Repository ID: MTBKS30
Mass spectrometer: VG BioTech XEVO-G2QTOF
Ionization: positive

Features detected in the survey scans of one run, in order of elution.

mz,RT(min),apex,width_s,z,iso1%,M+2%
754.863,0.73,6.5e2,2,-,-,-
584.906,0.73,6.4e2,1,-,-,-
868.858,0.73,4.5e2,1,-,-,-
500.900,0.73,4.1e2,2,-,-,-
471.909,0.73,3.7e2,2,-,-,-
613.876,0.73,3.6e2,1,-,-,-
867.856,0.73,3.4e2,1,-,-,-
753.864,0.73,3.3e2,2,-,-,-
725.867,0.73,3.2e2,2,-,-,-
356.928,0.74,7.4e2,1,-,-,-
413.870,0.74,6.7e2,2,-,-,-
500.908,0.74,6.3e2,1,1,40,-
683.878,0.74,3.8e2,1,-,-,-
266.017,0.74,3.2e2,2,-,-,-
470.913,0.74,7.3e2,3,-,-,-
726.867,0.74,5.4e2,1,-,-,-
696.876,0.74,4.4e2,2,-,-,-
699.868,0.74,3.5e2,2,-,-,-
358.930,0.74,3.2e2,3,-,-,-
468.917,0.74,6.3e2,2,-,-,-
644.881,0.74,6.0e2,2,-,-,-
756.866,0.74,3.9e2,1,-,-,-
287.961,0.74,6.1e2,3,-,-,-
698.874,0.74,4.9e2,1,-,-,-
83.037,0.74,4.4e2,2,-,-,-
309.976,0.74,3.7e2,2,-,-,-
611.892,0.74,7.9e2,3,-,-,-
288.953,0.74,6.3e2,1,-,-,-
297.946,0.74,5.8e2,2,-,-,-
254.946,0.74,5.1e2,0,-,-,-
149.954,0.74,4.8e2,1,-,-,-
94.545,0.74,4.0e2,1,-,-,-
583.394,0.74,3.8e2,2,1,60,-
654.868,0.74,3.6e2,1,-,-,-
70.980,0.74,3.4e2,3,-,-,-
123.040,0.74,3.4e2,4,-,-,-
83.536,0.74,3.3e2,2,-,-,-
424.955,0.74,3.2e2,1,-,-,-
298.941,0.75,8.1e2,3,-,-,-
271.948,0.75,8.0e2,2,-,-,-
614.887,0.75,5.8e2,2,-,-,-
755.876,0.75,5.6e2,1,-,-,-
415.870,0.75,4.6e2,1,-,-,-
337.970,0.75,4.6e2,3,-,-,-
74.531,0.75,4.6e2,1,-,-,-
727.872,0.75,4.0e2,2,-,-,-
425.951,0.75,3.5e2,3,-,-,-
242.955,0.75,3.0e2,2,-,-,-
106.003,0.75,6.4e2,3,-,-,-
586.894,0.75,5.2e2,2,1,27,-
753.873,0.75,4.1e2,1,-,-,-
855.836,0.75,3.1e2,2,-,-,-
185.959,0.75,7.2e2,2,-,-,-
157.015,0.75,7.0e2,4,-,-,-
356.930,0.75,6.9e2,1,-,-,-
263.934,0.75,6.8e2,3,1,28,-
453.898,0.75,5.3e2,1,-,-,-
242.952,0.75,3.2e2,2,-,-,-
655.873,0.75,3.1e2,1,-,-,-
585.894,0.75,6.2e2,3,-,-,-
160.994,0.75,5.7e2,2,-,-,-
100.024,0.75,4.9e2,4,-,-,-
414.871,0.75,4.1e2,1,-,-,-
414.919,0.75,4.1e2,3,-,-,-
697.880,0.75,3.8e2,1,-,-,-
870.847,0.75,3.8e2,1,-,-,-
214.914,0.75,3.4e2,3,-,-,-
271.950,0.75,7.0e2,1,-,-,-
469.914,0.75,5.4e2,3,-,-,-
186.960,0.75,4.2e2,1,-,-,-
726.874,0.75,3.2e2,1,-,-,-
471.919,0.75,3.1e2,1,-,-,-
316.951,0.76,6.4e2,3,-,-,-
74.032,0.76,6.0e2,1,-,-,-
423.955,0.76,5.0e2,3,-,-,-
451.907,0.76,8.4e2,1,-,-,-
413.873,0.76,8.3e2,1,-,-,-
87.994,0.76,7.8e2,1,-,-,-
583.886,0.76,6.0e2,1,-,-,-
240.917,0.76,5.8e2,2,-,-,-
242.914,0.76,5.2e2,3,-,-,-
840.851,0.76,4.2e2,2,-,-,-
267.931,0.76,3.6e2,2,-,-,-
244.913,0.76,3.2e2,2,-,-,-
451.903,0.76,6.0e2,1,-,-,-
415.873,0.76,5.6e2,1,-,-,-
315.956,0.76,3.8e2,4,-,-,-
231.929,0.76,3.6e2,1,-,-,-
213.914,0.76,3.1e2,3,-,-,-
69.984,0.76,3.1e2,2,-,-,-
66.019,0.76,8.3e2,3,-,-,-
140.962,0.76,6.0e2,2,-,-,-
528.907,0.76,4.8e2,1,-,-,-
241.956,0.76,3.6e2,3,-,-,-
540.880,0.76,3.4e2,1,-,-,-
172.977,0.76,3.2e2,0,-,-,-
158.012,0.76,8.2e2,3,-,-,-
297.942,0.76,6.7e2,1,-,-,-
239.968,0.76,6.3e2,1,-,-,-
160.991,0.76,5.1e2,1,-,-,-
